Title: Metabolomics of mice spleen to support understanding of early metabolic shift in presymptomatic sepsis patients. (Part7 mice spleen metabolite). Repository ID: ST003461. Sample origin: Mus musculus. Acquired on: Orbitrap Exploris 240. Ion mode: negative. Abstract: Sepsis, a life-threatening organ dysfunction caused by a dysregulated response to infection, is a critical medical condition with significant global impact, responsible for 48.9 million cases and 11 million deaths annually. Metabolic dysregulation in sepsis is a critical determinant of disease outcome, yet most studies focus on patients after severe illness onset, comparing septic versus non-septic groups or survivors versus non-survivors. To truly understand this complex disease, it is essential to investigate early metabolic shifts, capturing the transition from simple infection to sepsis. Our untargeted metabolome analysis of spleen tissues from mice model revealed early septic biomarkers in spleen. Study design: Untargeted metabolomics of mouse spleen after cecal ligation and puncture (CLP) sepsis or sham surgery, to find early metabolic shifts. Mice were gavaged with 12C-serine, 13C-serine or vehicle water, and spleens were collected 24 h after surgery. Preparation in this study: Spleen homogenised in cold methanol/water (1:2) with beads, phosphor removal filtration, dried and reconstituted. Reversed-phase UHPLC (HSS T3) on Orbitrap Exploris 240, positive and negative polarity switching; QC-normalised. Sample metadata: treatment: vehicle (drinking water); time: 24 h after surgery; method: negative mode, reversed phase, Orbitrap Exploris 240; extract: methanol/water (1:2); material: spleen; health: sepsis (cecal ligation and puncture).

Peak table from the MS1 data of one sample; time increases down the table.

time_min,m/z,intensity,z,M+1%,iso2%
0.05,347.832,8.1e4,-,-,-
0.06,349.829,6.7e4,-,-,-
0.10,213.915,1.9e5,-,-,-
0.11,201.889,1.7e5,-,-,-
0.11,169.925,9.9e4,-,-,-
0.12,207.837,3.4e5,-,-,-
0.12,167.928,3.1e5,-,-,-
0.12,161.850,1.5e5,-,-,-
0.12,219.863,1.0e5,-,-,-
0.12,209.834,9.3e4,-,-,-
0.13,127.870,6.1e5,1,3,18
0.13,211.918,5.7e5,-,-,-
0.13,205.840,3.5e5,-,-,-
0.13,163.847,1.3e5,-,-,-
0.13,203.886,1.1e5,-,-,-
0.13,143.884,6.8e4,-,-,-
0.13,148.879,6.5e4,-,-,-
0.16,123.878,6.6e4,-,-,-
0.17,137.899,5.3e5,-,-,-
0.17,112.986,3.8e5,-,-,-
0.17,187.874,1.3e5,-,-,-
0.17,91.912,9.2e4,-,-,-
0.18,177.957,4.3e5,-,-,-
0.18,143.935,1.4e5,-,-,-
0.18,150.983,1.0e5,-,-,-
0.19,179.981,1.0e5,-,-,-
0.19,274.859,1.0e5,-,-,-
0.21,98.907,4.4e5,-,-,-
0.21,511.793,2.3e5,1,20,9
0.21,465.787,2.0e5,1,41,-
0.21,100.905,1.5e5,-,-,-
0.21,232.931,8.7e4,-,-,-
0.21,188.941,6.9e4,-,-,-
0.22,187.942,6.1e5,-,-,-
0.22,348.859,2.6e5,-,-,-
0.22,656.715,2.4e5,1,25,-
0.22,494.790,1.5e5,1,32,44
0.22,362.875,1.1e5,1,29,-
0.22,145.941,7.3e4,-,-,-
0.23,308.864,2.1e5,-,-,-
0.23,144.943,1.6e5,-,-,-
0.23,188.933,1.1e5,-,-,-
0.23,335.862,1.0e5,-,-,-
0.23,334.864,8.2e4,-,-,-
0.23,262.858,7.9e4,-,-,-
0.23,121.913,7.5e4,-,-,-
0.23,408.789,7.4e4,-,-,-
0.23,611.718,7.4e4,1,40,30
0.23,346.865,6.9e4,-,-,-
0.23,148.919,6.5e4,-,-,-
0.24,98.907,4.2e5,-,-,-
0.24,180.900,3.5e5,-,-,-
0.24,326.830,2.3e5,-,-,-
0.24,307.856,2.0e5,-,-,-
0.24,102.934,1.3e5,-,-,-
0.24,349.868,1.2e5,1,17,-
0.24,554.720,9.9e4,-,-,-
0.24,482.790,9.3e4,1,27,61
0.24,328.827,8.7e4,-,-,-
0.24,138.860,8.5e4,-,-,-
0.24,330.887,7.8e4,-,-,-
0.24,100.904,7.3e4,-,-,-
0.24,298.835,7.1e4,-,-,-
0.24,184.957,6.9e4,-,-,-
0.25,344.866,2.8e5,-,-,-
0.25,136.910,2.4e5,-,-,-
0.25,182.897,1.2e5,-,-,-
0.25,138.907,8.2e4,-,-,-
0.25,210.885,8.1e4,-,-,-
0.25,159.887,7.6e4,-,-,-
0.26,136.863,5.2e5,-,-,-
0.26,159.869,1.1e5,-,-,-
0.26,230.766,9.8e4,-,-,-
0.26,200.933,7.9e4,-,-,-
0.28,157.872,4.7e5,-,-,-
0.28,232.764,1.7e5,-,-,-
0.28,453.786,7.6e4,-,-,-
0.29,170.941,3.2e5,-,-,-
0.29,461.795,1.2e5,1,28,-
0.29,178.880,7.9e4,-,-,-
0.30,102.949,6.1e5,-,-,-
0.30,416.797,1.1e5,1,21,-
0.31,234.761,1.3e5,-,-,-
0.36,154.947,1.6e5,-,-,-
0.38,112.986,3.9e5,-,-,-
0.48,315.864,9.1e4,-,-,-
0.54,102.949,3.6e5,-,-,-
0.63,153.913,1.7e5,-,-,-
0.64,463.794,1.1e5,-,-,-
0.71,68.996,3.0e5,-,-,-
0.75,102.949,3.5e5,-,-,-
0.77,207.837,3.9e5,-,-,-
0.77,163.847,1.6e5,-,-,-
0.77,161.850,1.5e5,-,-,-
0.77,189.871,1.2e5,-,-,-
0.77,213.873,9.9e4,-,-,-
0.77,123.878,8.4e4,-,-,-
0.77,169.907,7.1e4,-,-,-
0.79,197.902,5.5e5,-,-,-
0.79,205.840,3.8e5,-,-,-
